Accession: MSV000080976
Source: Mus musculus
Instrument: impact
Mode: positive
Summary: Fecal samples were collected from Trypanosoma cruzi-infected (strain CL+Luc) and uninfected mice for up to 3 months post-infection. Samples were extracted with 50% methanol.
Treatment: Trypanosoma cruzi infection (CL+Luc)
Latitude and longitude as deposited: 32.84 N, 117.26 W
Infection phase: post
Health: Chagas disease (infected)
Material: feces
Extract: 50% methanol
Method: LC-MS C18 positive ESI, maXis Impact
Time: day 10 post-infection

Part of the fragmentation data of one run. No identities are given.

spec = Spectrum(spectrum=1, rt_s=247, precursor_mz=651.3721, m_z=np.array([86.103, 116.075, 120.086, 212.132, 229.158, 233.169, 261.165, 264.127, 282.137, 311.179, 339.174, 341.189, 342.192, 359.200, 360.203, 369.184, 371.148, 377.210, 387.194, 388.196, 395.220, 405.205, 423.214, 452.255, 482.267, 500.278, 518.287, 597.330]), rel=np.array([20, 28, 15, 15, 34, 16, 24, 66, 86, 44, 31, 55, 13, 100, 24, 43, 14, 41, 76, 17, 34, 34, 23, 23, 26, 33, 17, 18]))

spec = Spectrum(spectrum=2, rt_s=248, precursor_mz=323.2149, m_z=np.array([59.057, 73.035, 81.077, 85.068, 93.076, 95.090, 103.080, 105.077, 107.090, 117.097, 120.086, 131.075, 132.082, 135.071, 143.092, 145.108, 148.080, 149.085, 150.081, 157.108, 164.074, 166.092, 171.122, 183.121, 190.092, 194.083, 195.089, 258.118]), rel=np.array([13, 5, 2, 5, 3, 2, 30, 4, 3, 4, 5, 100, 3, 3, 3, 4, 7, 6, 2, 3, 3, 3, 3, 3, 3, 5, 6, 4]))

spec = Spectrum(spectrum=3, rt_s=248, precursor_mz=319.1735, m_z=np.array([106.070, 107.076, 108.084, 110.076, 120.086, 124.081, 131.076, 132.086, 134.065, 135.071, 136.081, 148.080, 149.085, 166.091, 167.094, 176.075, 177.080, 178.139, 194.086, 195.088, 231.153, 259.149, 273.163]), rel=np.array([8, 3, 2, 3, 4, 5, 2, 4, 19, 8, 4, 100, 11, 68, 6, 17, 2, 2, 68, 6, 3, 6, 3]))

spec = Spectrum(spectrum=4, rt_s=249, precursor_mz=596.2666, m_z=np.array([126.027, 159.121, 185.136, 199.152, 208.068, 209.136, 211.151, 213.167, 227.147, 227.183, 228.150, 229.162, 241.162, 241.199, 295.209, 295.245, 319.245, 320.248, 337.255, 338.259, 352.161, 354.175, 462.269, 463.273, 464.269, 478.264, 480.280, 481.283]), rel=np.array([17, 5, 3, 6, 14, 6, 2, 6, 14, 5, 3, 2, 2, 4, 2, 2, 15, 5, 48, 13, 3, 2, 100, 32, 7, 2, 9, 2]))

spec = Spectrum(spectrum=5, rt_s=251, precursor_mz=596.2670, m_z=np.array([126.027, 159.121, 185.137, 199.152, 208.068, 209.136, 211.152, 213.168, 225.168, 227.147, 227.183, 228.150, 229.162, 241.198, 295.210, 295.244, 319.245, 320.248, 337.255, 338.259, 352.160, 354.175, 462.269, 463.272, 464.270, 480.280, 481.284]), rel=np.array([16, 5, 2, 6, 12, 6, 2, 6, 2, 13, 5, 2, 3, 4, 2, 2, 15, 4, 47, 13, 3, 2, 100, 30, 8, 8, 2]))

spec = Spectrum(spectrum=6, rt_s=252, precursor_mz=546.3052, m_z=np.array([86.102, 108.017, 116.075, 120.086, 126.026, 152.042, 166.058, 178.090, 179.094, 180.037, 198.047, 229.157, 238.078, 239.083, 240.075, 291.173, 292.178, 319.169]), rel=np.array([3, 13, 3, 2, 5, 13, 13, 43, 5, 20, 3, 4, 100, 10, 6, 25, 5, 11]))

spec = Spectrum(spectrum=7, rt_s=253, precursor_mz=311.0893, m_z=np.array([92.055, 93.060, 108.049, 109.052, 110.065, 125.064, 127.055, 141.058, 154.065, 155.073, 156.016, 156.081, 157.018, 157.084, 173.062, 218.026, 230.083, 245.107]), rel=np.array([21, 2, 36, 2, 3, 3, 3, 4, 10, 8, 39, 100, 2, 6, 7, 7, 5, 12]))

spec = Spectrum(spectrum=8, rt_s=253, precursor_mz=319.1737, m_z=np.array([106.070, 107.075, 124.080, 132.085, 134.065, 135.072, 136.080, 138.095, 148.080, 149.085, 150.093, 152.076, 164.075, 166.091, 167.095, 176.074, 177.081, 194.086, 195.089, 231.152, 259.147]), rel=np.array([5, 2, 5, 5, 20, 7, 8, 5, 100, 10, 2, 2, 7, 59, 5, 14, 3, 69, 8, 2, 4]))

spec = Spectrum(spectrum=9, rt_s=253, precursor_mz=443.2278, m_z=np.array([117.038, 137.065, 145.033, 146.036, 149.065, 177.059, 178.063, 250.146, 251.149, 267.173, 268.176]), rel=np.array([4, 5, 34, 3, 5, 100, 12, 13, 2, 19, 2]))

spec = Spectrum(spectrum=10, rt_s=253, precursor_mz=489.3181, m_z=np.array([70.071, 86.102, 116.076, 120.085, 121.091, 138.096, 159.096, 166.090, 168.070, 169.073, 182.085, 185.168, 199.185, 200.189, 213.164, 229.159, 233.169, 234.171, 261.163, 262.166, 263.142, 264.146, 265.148, 289.117, 345.148, 346.152, 349.142, 487.348]), rel=np.array([10, 35, 13, 37, 4, 7, 3, 3, 8, 2, 4, 5, 13, 4, 3, 15, 61, 11, 25, 7, 100, 20, 3, 3, 15, 6, 11, 3]))

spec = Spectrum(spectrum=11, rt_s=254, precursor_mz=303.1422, m_z=np.array([86.101, 93.077, 105.075, 121.104, 123.085, 124.080, 128.056, 133.106, 135.074, 145.106, 146.065, 147.070, 147.119, 148.080, 174.057, 180.105, 198.081, 212.104, 227.122, 229.138, 240.094, 241.102, 242.107, 243.065, 243.119, 255.115, 257.134, 285.128]), rel=np.array([7, 5, 5, 5, 5, 7, 6, 8, 4, 4, 100, 9, 5, 10, 5, 23, 6, 4, 9, 15, 5, 6, 6, 5, 4, 16, 35, 6]))

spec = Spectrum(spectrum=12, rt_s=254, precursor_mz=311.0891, m_z=np.array([92.055, 108.049, 109.053, 110.064, 125.063, 127.055, 141.058, 154.066, 155.074, 156.016, 156.081, 157.083, 173.063, 218.027, 230.083, 245.106]), rel=np.array([23, 37, 3, 2, 2, 3, 5, 12, 7, 38, 100, 6, 8, 8, 5, 11]))

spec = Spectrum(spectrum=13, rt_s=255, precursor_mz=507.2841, m_z=np.array([85.034, 93.076, 119.090, 120.087, 123.084, 126.027, 133.106, 137.101, 144.106, 161.138, 162.118, 175.153, 185.137, 193.164, 203.146, 204.149, 221.157, 222.161, 323.189, 328.161, 346.171, 381.278, 382.261, 383.265, 384.268, 435.259, 436.258, 448.200]), rel=np.array([11, 3, 10, 7, 5, 40, 3, 14, 15, 4, 6, 16, 15, 6, 23, 4, 48, 8, 6, 4, 7, 15, 100, 27, 4, 14, 3, 3]))

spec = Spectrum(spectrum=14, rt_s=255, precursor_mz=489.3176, m_z=np.array([70.071, 86.102, 116.075, 120.086, 138.098, 157.106, 159.095, 166.091, 168.068, 182.085, 184.076, 185.169, 199.185, 213.166, 217.139, 229.158, 233.168, 234.171, 261.163, 262.165, 263.143, 264.144, 265.148, 273.123, 345.146, 349.142]), rel=np.array([11, 28, 14, 23, 3, 2, 5, 3, 3, 3, 2, 4, 12, 4, 4, 11, 32, 7, 15, 4, 100, 17, 2, 2, 8, 5]))

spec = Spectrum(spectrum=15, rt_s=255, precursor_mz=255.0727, m_z=np.array([85.034, 91.060, 105.075, 107.093, 109.106, 110.076, 119.055, 126.028, 128.066, 135.122, 137.028, 143.091, 146.067, 152.071, 153.075, 157.071, 165.076, 181.067, 182.078, 185.062, 197.068, 198.071, 199.080, 200.083, 201.088, 209.069, 227.075, 237.057]), rel=np.array([9, 12, 9, 7, 8, 9, 13, 18, 13, 10, 58, 9, 7, 7, 19, 9, 8, 26, 15, 10, 9, 8, 100, 20, 8, 7, 55, 19]))

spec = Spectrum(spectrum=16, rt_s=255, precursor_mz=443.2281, m_z=np.array([109.070, 117.038, 137.065, 145.033, 146.037, 149.064, 177.059, 178.062, 181.102, 206.122, 248.129, 248.182, 250.147, 251.151, 265.158, 267.173, 268.178]), rel=np.array([2, 3, 6, 26, 5, 5, 100, 13, 3, 3, 2, 2, 5, 3, 5, 13, 2]))

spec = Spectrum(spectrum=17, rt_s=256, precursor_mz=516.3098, m_z=np.array([121.106, 126.027, 133.105, 135.122, 145.106, 147.121, 157.105, 159.121, 161.137, 173.137, 175.116, 175.153, 177.130, 185.138, 199.152, 208.069, 213.168, 227.148, 300.131, 309.260, 319.246, 320.249, 337.256, 338.259, 355.266, 462.270, 463.272, 480.280]), rel=np.array([7, 100, 8, 7, 8, 15, 7, 23, 23, 10, 7, 10, 8, 8, 14, 22, 13, 8, 7, 8, 23, 7, 66, 18, 25, 61, 20, 24]))

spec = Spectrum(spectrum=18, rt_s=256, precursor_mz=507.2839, m_z=np.array([85.033, 93.074, 95.091, 109.106, 119.091, 121.106, 123.086, 126.027, 137.100, 144.106, 161.135, 162.117, 175.153, 185.137, 193.163, 203.147, 204.150, 221.157, 222.162, 323.190, 328.162, 346.170, 381.278, 382.262, 383.266, 435.258, 436.265, 507.277]), rel=np.array([12, 3, 3, 3, 9, 3, 5, 34, 8, 9, 3, 5, 12, 10, 5, 19, 3, 34, 7, 3, 3, 5, 11, 64, 17, 17, 3, 100]))

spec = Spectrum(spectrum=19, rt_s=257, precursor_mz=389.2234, m_z=np.array([107.091, 123.122, 133.106, 135.086, 147.120, 259.154, 260.042, 317.197, 318.201, 319.201, 331.213, 344.118]), rel=np.array([2, 3, 2, 3, 3, 2, 2, 100, 17, 2, 3, 2]))

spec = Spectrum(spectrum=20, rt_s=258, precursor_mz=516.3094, m_z=np.array([126.027, 135.120, 145.106, 147.122, 159.121, 161.137, 173.136, 175.152, 177.131, 185.137, 199.152, 208.068, 209.136, 213.168, 227.146, 241.162, 300.131, 309.259, 314.146, 319.246, 320.247, 337.255, 338.259, 355.266, 462.270, 463.274, 480.281, 481.282]), rel=np.array([100, 8, 9, 15, 24, 23, 8, 7, 8, 11, 14, 21, 7, 11, 9, 9, 7, 8, 8, 23, 7, 58, 17, 27, 60, 20, 27, 10]))

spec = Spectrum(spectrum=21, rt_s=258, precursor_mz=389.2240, m_z=np.array([93.075, 95.055, 107.090, 120.086, 123.085, 123.122, 130.069, 135.084, 135.122, 137.101, 145.104, 147.122, 149.137, 159.089, 161.064, 163.083, 171.120, 173.138, 175.151, 242.034, 253.092, 260.040, 285.117, 317.197, 318.202, 331.211, 332.219, 353.252]), rel=np.array([3, 3, 4, 8, 4, 3, 7, 3, 3, 4, 3, 3, 3, 3, 6, 3, 3, 4, 3, 5, 4, 5, 7, 100, 17, 10, 3, 3]))

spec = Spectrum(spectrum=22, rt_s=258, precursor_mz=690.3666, m_z=np.array([86.102, 110.076, 120.087, 195.093, 199.185, 200.186, 213.164, 227.106, 227.180, 228.183, 244.131, 263.143, 296.141, 304.169, 337.254, 358.152, 383.271, 386.184, 387.187, 404.195, 426.194, 461.215, 462.270, 534.200, 552.210, 556.253, 584.247, 624.286]), rel=np.array([43, 11, 20, 10, 100, 10, 6, 14, 51, 6, 5, 7, 5, 10, 5, 7, 12, 7, 6, 12, 8, 13, 9, 7, 12, 9, 9, 9]))

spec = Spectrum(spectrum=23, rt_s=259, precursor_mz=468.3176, m_z=np.array([86.102, 110.077, 111.083, 112.092, 120.086, 125.101, 145.107, 147.123, 151.117, 156.082, 157.082, 159.122, 166.093, 175.120, 180.107, 193.102, 199.184, 207.116, 213.163, 227.180, 245.190, 342.157, 343.167, 344.172, 420.291, 422.302, 466.241, 466.296]), rel=np.array([15, 55, 6, 7, 7, 5, 6, 5, 5, 100, 7, 5, 5, 5, 18, 5, 15, 4, 6, 10, 6, 6, 6, 8, 7, 17, 8, 22]))

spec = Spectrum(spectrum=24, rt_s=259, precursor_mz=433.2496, m_z=np.array([120.087, 124.044, 130.070, 159.096, 170.066, 263.086, 361.223, 362.226, 433.244]), rel=np.array([3, 3, 2, 4, 2, 4, 100, 23, 87]))

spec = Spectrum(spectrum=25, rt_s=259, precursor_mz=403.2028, m_z=np.array([93.074, 95.091, 119.090, 120.090, 121.104, 133.104, 273.132, 273.171, 331.176, 332.178, 345.190, 346.196]), rel=np.array([2, 2, 2, 2, 3, 3, 2, 7, 100, 17, 6, 3]))

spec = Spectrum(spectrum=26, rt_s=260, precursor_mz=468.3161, m_z=np.array([81.075, 86.103, 95.065, 95.091, 107.092, 109.106, 110.077, 111.079, 120.088, 155.108, 156.081, 157.085, 157.140, 173.117, 175.118, 180.107, 185.135, 199.184, 217.135, 227.178, 244.173, 245.131, 277.219, 422.304, 423.306, 466.235, 466.293, 468.309]), rel=np.array([3, 5, 3, 3, 3, 5, 50, 3, 2, 4, 100, 9, 5, 2, 3, 8, 3, 3, 4, 3, 6, 4, 4, 10, 4, 3, 6, 67]))

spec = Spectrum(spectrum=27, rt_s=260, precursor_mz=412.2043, m_z=np.array([117.038, 119.054, 131.076, 145.033, 146.039, 147.048, 148.051, 149.063, 177.059, 178.063, 218.120, 235.147, 237.079, 265.157, 410.258]), rel=np.array([6, 6, 10, 46, 4, 49, 9, 7, 100, 11, 3, 8, 3, 6, 2]))

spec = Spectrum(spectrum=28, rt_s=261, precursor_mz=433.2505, m_z=np.array([247.088, 361.223, 362.226, 363.225]), rel=np.array([2, 100, 22, 3]))

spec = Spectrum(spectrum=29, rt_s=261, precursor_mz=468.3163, m_z=np.array([86.102, 107.090, 109.106, 110.077, 111.079, 119.093, 120.086, 125.101, 133.106, 137.101, 147.118, 156.081, 157.085, 157.138, 159.121, 180.106, 185.133, 211.146, 217.138, 244.168, 245.133, 277.220, 295.235, 391.244, 422.305, 423.302, 424.317, 466.293]), rel=np.array([11, 2, 5, 55, 4, 3, 5, 3, 2, 3, 4, 100, 7, 13, 3, 10, 3, 3, 9, 8, 6, 3, 2, 2, 21, 6, 5, 6]))

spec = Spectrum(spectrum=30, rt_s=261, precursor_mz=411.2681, m_z=np.array([85.034, 103.081, 111.086, 117.038, 120.084, 123.049, 131.076, 133.107, 145.033, 146.034, 147.049, 147.120, 148.051, 149.065, 156.086, 163.079, 177.059, 177.133, 178.063, 185.137, 218.125, 221.158, 235.154, 249.152, 250.159, 265.154, 267.163, 409.218]), rel=np.array([13, 9, 5, 6, 6, 38, 34, 5, 44, 5, 49, 5, 9, 11, 5, 10, 100, 10, 16, 5, 6, 12, 16, 44, 10, 7, 5, 9]))

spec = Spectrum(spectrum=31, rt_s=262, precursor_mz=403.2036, m_z=np.array([95.056, 107.054, 110.076, 120.086, 121.103, 130.070, 133.106, 145.106, 163.082, 171.122, 181.113, 185.141, 192.081, 197.142, 198.098, 209.105, 226.093, 227.111, 260.041, 273.172, 274.173, 290.164, 331.177, 332.179, 333.181, 345.192, 401.300, 403.198]), rel=np.array([2, 2, 3, 8, 3, 2, 6, 3, 2, 3, 2, 2, 2, 2, 2, 5, 4, 3, 2, 10, 2, 2, 100, 22, 3, 11, 2, 88]))

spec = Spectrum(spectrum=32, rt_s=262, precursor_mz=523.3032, m_z=np.array([70.071, 86.102, 107.091, 116.075, 120.085, 121.089, 136.080, 137.082, 139.118, 147.119, 159.095, 159.123, 171.120, 183.154, 185.133, 211.151, 229.159, 233.168, 234.172, 249.159, 257.121, 261.164, 263.143, 264.145, 269.157, 376.228, 521.253, 521.285]), rel=np.array([18, 17, 5, 10, 41, 7, 10, 5, 7, 5, 4, 7, 4, 9, 6, 5, 11, 24, 6, 5, 4, 8, 100, 26, 4, 5, 5, 7]))

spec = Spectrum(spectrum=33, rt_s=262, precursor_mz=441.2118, m_z=np.array([117.038, 145.033, 146.037, 149.065, 177.059, 178.062, 248.132, 265.158]), rel=np.array([4, 35, 3, 4, 100, 12, 2, 9]))

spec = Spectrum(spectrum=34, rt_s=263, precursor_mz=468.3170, m_z=np.array([86.102, 95.064, 107.092, 109.106, 110.076, 111.079, 112.092, 133.105, 147.119, 149.137, 156.081, 157.083, 157.139, 159.093, 159.121, 180.106, 199.184, 217.136, 244.170, 245.131, 277.220, 303.177, 342.163, 347.160, 422.304, 423.304, 424.317, 466.289]), rel=np.array([4, 2, 2, 3, 65, 4, 2, 3, 5, 2, 100, 10, 6, 2, 2, 12, 3, 4, 3, 2, 4, 4, 3, 3, 18, 4, 4, 4]))

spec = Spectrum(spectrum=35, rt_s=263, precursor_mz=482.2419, m_z=np.array([86.103, 112.080, 120.085, 124.116, 126.027, 126.135, 147.121, 156.082, 157.104, 159.121, 166.090, 169.138, 181.138, 182.140, 208.069, 209.132, 225.164, 226.166, 227.145, 227.169, 253.157, 254.163, 279.174, 280.176, 317.188, 337.257, 418.234, 462.269]), rel=np.array([16, 8, 4, 10, 13, 4, 4, 4, 4, 4, 4, 15, 47, 8, 5, 12, 100, 16, 4, 4, 22, 5, 25, 4, 6, 5, 6, 13]))

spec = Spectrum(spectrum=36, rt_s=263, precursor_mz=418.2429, m_z=np.array([72.087, 86.102, 107.092, 112.081, 116.075, 120.085, 124.118, 137.066, 137.099, 145.070, 159.097, 171.086, 181.140, 195.102, 225.164, 227.182, 235.125, 240.164, 255.179, 257.190, 269.120, 294.137, 295.147, 296.152, 317.216, 319.229, 343.281, 397.309]), rel=np.array([5, 7, 6, 11, 7, 21, 7, 5, 6, 6, 5, 5, 13, 6, 22, 7, 6, 16, 6, 9, 5, 28, 100, 18, 8, 13, 5, 6]))

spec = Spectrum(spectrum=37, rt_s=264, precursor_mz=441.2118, m_z=np.array([117.038, 145.033, 146.037, 149.064, 177.059, 178.062, 248.132, 265.158, 269.195]), rel=np.array([5, 37, 4, 5, 100, 11, 3, 7, 2]))

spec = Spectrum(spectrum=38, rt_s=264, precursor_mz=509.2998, m_z=np.array([85.034, 95.090, 121.106, 126.026, 144.105, 162.117, 177.168, 180.106, 187.151, 195.178, 223.172, 240.198, 241.185, 259.194, 260.196, 297.210, 298.212, 325.203, 330.175, 331.179, 343.215, 348.187, 349.190, 383.292, 384.276, 385.140, 385.280, 386.281]), rel=np.array([26, 4, 4, 42, 13, 5, 8, 3, 3, 12, 3, 5, 6, 26, 5, 16, 3, 9, 17, 4, 6, 11, 3, 16, 100, 4, 27, 4]))

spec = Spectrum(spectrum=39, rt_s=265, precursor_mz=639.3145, m_z=np.array([167.074, 345.147, 346.151, 347.158, 406.128, 470.229, 471.234, 472.246, 473.250, 514.219, 515.224, 536.233, 538.236]), rel=np.array([2, 100, 26, 7, 2, 8, 4, 13, 4, 5, 3, 2, 3]))

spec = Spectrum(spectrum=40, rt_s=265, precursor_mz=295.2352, m_z=np.array([81.076, 83.093, 93.074, 95.091, 96.085, 105.076, 110.065, 120.049, 124.081, 125.085, 126.094, 136.080, 151.116, 164.074, 165.077, 180.105, 210.121, 211.127, 212.131, 224.137, 225.144, 226.141, 269.132, 270.139, 271.144, 272.150, 283.149, 285.162]), rel=np.array([12, 15, 14, 15, 12, 15, 40, 47, 100, 39, 21, 32, 35, 43, 12, 19, 16, 49, 22, 18, 30, 12, 14, 29, 24, 12, 26, 72]))

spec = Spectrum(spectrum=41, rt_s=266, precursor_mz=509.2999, m_z=np.array([85.034, 95.090, 126.026, 128.076, 130.091, 144.106, 177.168, 180.106, 195.177, 241.184, 255.176, 259.195, 297.209, 325.202, 330.175, 337.178, 343.167, 344.171, 348.186, 375.226, 383.293, 384.277, 385.143, 385.280, 471.287, 489.302, 507.271, 507.315]), rel=np.array([27, 8, 45, 8, 9, 15, 8, 11, 10, 6, 27, 31, 13, 7, 14, 10, 10, 6, 13, 8, 17, 100, 9, 29, 16, 7, 8, 14]))

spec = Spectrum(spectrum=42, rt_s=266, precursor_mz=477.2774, m_z=np.array([120.085, 126.025, 133.107, 213.168, 227.145, 319.243, 351.186, 369.201, 405.248, 406.252, 407.250, 419.260, 462.267]), rel=np.array([4, 4, 2, 2, 2, 3, 5, 4, 100, 21, 3, 3, 3]))

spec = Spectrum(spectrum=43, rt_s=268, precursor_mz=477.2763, m_z=np.array([107.091, 120.086, 126.028, 133.107, 145.103, 147.120, 149.099, 157.108, 159.120, 175.148, 187.149, 208.069, 213.170, 227.147, 229.157, 301.156, 321.139, 329.152, 337.257, 347.203, 351.185, 352.185, 369.196, 405.248, 406.253, 461.252, 462.264, 475.257]), rel=np.array([6, 8, 9, 9, 6, 8, 6, 6, 11, 6, 10, 7, 6, 7, 8, 12, 5, 11, 10, 5, 10, 6, 6, 100, 20, 6, 8, 6]))

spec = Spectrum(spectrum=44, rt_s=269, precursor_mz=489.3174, m_z=np.array([86.102, 87.105, 116.076, 117.078, 120.086, 121.089, 199.188, 229.159, 230.162, 233.169, 234.172, 261.163, 262.167, 374.246, 419.227]), rel=np.array([38, 2, 29, 3, 68, 4, 2, 15, 3, 100, 17, 41, 9, 2, 4]))

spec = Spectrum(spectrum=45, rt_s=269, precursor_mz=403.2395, m_z=np.array([331.212, 332.215, 333.217]), rel=np.array([100, 16, 2]))

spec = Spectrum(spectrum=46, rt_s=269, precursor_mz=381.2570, m_z=np.array([81.077, 93.075, 95.090, 103.081, 107.054, 107.091, 109.105, 117.095, 119.089, 121.107, 123.121, 130.076, 131.075, 132.078, 137.136, 143.089, 157.106, 159.085, 159.122, 173.135, 177.096, 185.101, 185.137, 213.132, 214.134, 231.141, 232.142, 379.258]), rel=np.array([10, 7, 7, 18, 10, 9, 11, 7, 7, 9, 8, 7, 100, 6, 9, 9, 12, 7, 7, 7, 6, 6, 11, 18, 8, 21, 8, 17]))

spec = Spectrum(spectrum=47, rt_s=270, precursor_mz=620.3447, m_z=np.array([148.008, 206.122, 207.125, 250.145, 277.195, 278.196, 307.205, 313.179, 373.179, 374.184, 395.259, 442.274, 454.272, 455.271, 456.264, 464.218, 465.230, 466.235, 467.242, 468.249, 472.283, 473.287, 484.253, 502.264, 520.269, 540.005, 591.318, 592.322]), rel=np.array([9, 100, 20, 9, 94, 15, 8, 7, 31, 8, 8, 9, 92, 37, 7, 13, 11, 61, 29, 18, 71, 26, 11, 13, 13, 7, 22, 7]))

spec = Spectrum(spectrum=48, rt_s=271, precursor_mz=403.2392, m_z=np.array([331.212, 332.215, 333.218]), rel=np.array([100, 17, 2]))

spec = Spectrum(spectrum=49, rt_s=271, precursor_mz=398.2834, m_z=np.array([84.088, 103.081, 104.084, 105.077, 117.096, 119.089, 120.087, 123.086, 129.072, 131.075, 132.079, 135.121, 145.107, 147.123, 159.119, 161.100, 175.079, 189.114, 199.151, 273.180, 331.212, 344.262, 346.274, 361.285, 364.288, 381.316, 395.242, 396.249]), rel=np.array([3, 14, 4, 3, 6, 3, 3, 3, 3, 74, 8, 4, 3, 3, 4, 3, 5, 4, 3, 4, 100, 3, 3, 5, 4, 5, 5, 4]))

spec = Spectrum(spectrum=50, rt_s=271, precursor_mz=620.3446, m_z=np.array([148.008, 206.122, 250.111, 263.143, 277.194, 299.141, 343.168, 363.194, 373.178, 374.182, 395.260, 454.272, 455.271, 464.221, 465.227, 466.235, 467.241, 468.251, 472.284, 484.251, 496.248, 502.260, 520.272, 589.303, 590.306, 591.318, 592.323, 620.336]), rel=np.array([11, 36, 13, 8, 22, 11, 8, 7, 61, 13, 7, 25, 9, 25, 29, 100, 42, 26, 22, 13, 11, 10, 12, 15, 7, 32, 9, 10]))

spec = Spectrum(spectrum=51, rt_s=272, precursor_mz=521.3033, m_z=np.array([86.103, 109.070, 119.091, 120.086, 126.029, 137.064, 137.099, 145.105, 147.127, 148.009, 159.121, 161.103, 183.192, 185.135, 211.147, 227.143, 229.157, 255.177, 260.024, 301.159, 329.060, 330.066, 337.179, 393.241, 396.276, 449.274, 450.278, 519.284]), rel=np.array([7, 6, 5, 9, 5, 6, 5, 6, 6, 8, 8, 7, 6, 5, 6, 5, 7, 6, 6, 7, 19, 6, 5, 5, 9, 100, 19, 11]))
